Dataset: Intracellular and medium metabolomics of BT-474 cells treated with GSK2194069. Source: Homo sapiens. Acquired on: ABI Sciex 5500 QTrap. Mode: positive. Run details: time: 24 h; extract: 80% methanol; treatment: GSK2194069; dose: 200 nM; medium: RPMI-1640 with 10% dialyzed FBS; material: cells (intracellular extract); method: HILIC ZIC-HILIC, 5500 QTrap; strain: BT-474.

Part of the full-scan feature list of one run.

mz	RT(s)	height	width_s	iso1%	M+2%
456.800	258	3.9e2	10	-	-
86.096	265	5.3e6	26	-	-
69.070	265	5.3e6	13	-	-
456.800	273	3.2e2	7	-	-
122.027	360	6.4e4	28	-	-
90.055	379	7.6e6	17	-	-
90.055	402	4.2e5	10	-	-
122.027	408	3.8e4	19	-	-
76.039	415	1.9e6	10	-	-
60.080	592	1.3e6	25	-	-
